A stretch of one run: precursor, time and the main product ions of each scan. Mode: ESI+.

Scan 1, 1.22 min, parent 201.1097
>50% | 201.1102
15-50% | 155.9743	177.9566
4-15% | 153.9593	133.9906	112.9657

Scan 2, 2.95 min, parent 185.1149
>50% | 185.1149
15-50% | 84.9599	162.0079
4-15% | 102.9704	120.9808
<4% | 134.1544	152.0224	134.0128	113.0790	67.0965

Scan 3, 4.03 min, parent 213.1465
>50% | 213.1452	149.9405
15-50% | 141.0010	131.9296
4-15% | 84.9599	145.0431	88.0757	158.0272	90.9035	129.1712	95.0438

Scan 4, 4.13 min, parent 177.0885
>50% | 172.9525
15-50% | 177.0899	88.0218	119.0490
4-15% | 149.0127	154.9413	149.0234	153.9369	159.1173	118.9247	54.0494	136.8848	61.9221

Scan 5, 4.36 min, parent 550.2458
>50% | 550.2465	466.2045	484.2147
15-50% | 532.2358	502.2253
4-15% | 452.2301	470.2380	467.2042	464.1877	420.1987	533.2373	485.2199	503.2277	422.2147	514.2245
<4% | 406.1830	454.2071	488.2464	520.2372	448.1931	409.1842	424.1937	458.1987	418.1873	496.2150	440.2340	234.9449	432.2001	440.1819	453.2319	315.1967	495.2086	330.1114

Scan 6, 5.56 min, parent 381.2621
>50% | 381.2628
15-50% | 171.0630
4-15% | 173.0779	124.0952	136.1136
<4% | 137.1281

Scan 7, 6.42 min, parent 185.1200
>50% | 84.9598
15-50% | 162.0074	102.9705	120.9809	143.9973
4-15% | 120.9653	121.9661	134.0127
<4% | 114.9296

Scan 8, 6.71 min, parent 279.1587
>50% | 149.0235
15-50% | 80.9481
4-15% | 57.0703	167.0334	84.9605	163.0883

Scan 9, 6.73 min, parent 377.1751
>50% | 159.1200	91.0572	93.0368
15-50% | 201.0514	133.1044	121.0680	73.0471
4-15% | 144.9895	67.9627
<4% | 53.0070

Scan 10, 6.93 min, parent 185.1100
>50% | 84.9598
15-50% | 162.0073	102.9702	120.9650
4-15% | 143.9964	120.9807	132.9674	134.0125	143.9818	121.9657	180.1711	143.0350	129.8553	116.0018	79.1141	99.8808

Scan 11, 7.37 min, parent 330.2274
>50% | 171.0141
15-50% | 239.1131
4-15% | 155.0190	307.2123	153.0035	223.1181
<4% | 221.1024	172.0141

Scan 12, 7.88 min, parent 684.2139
>50% | 524.1212
15-50% | 572.0897	628.1534	395.9647	363.9956	451.0325
4-15% | 525.1251	452.0391	352.4189	262.9203	518.5832	67.9259

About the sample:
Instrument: Q Exactive
Run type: standard
Method: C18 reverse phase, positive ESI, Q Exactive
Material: cholic acid conjugated with Ser
Title: ONR Primary Bile acids
Repository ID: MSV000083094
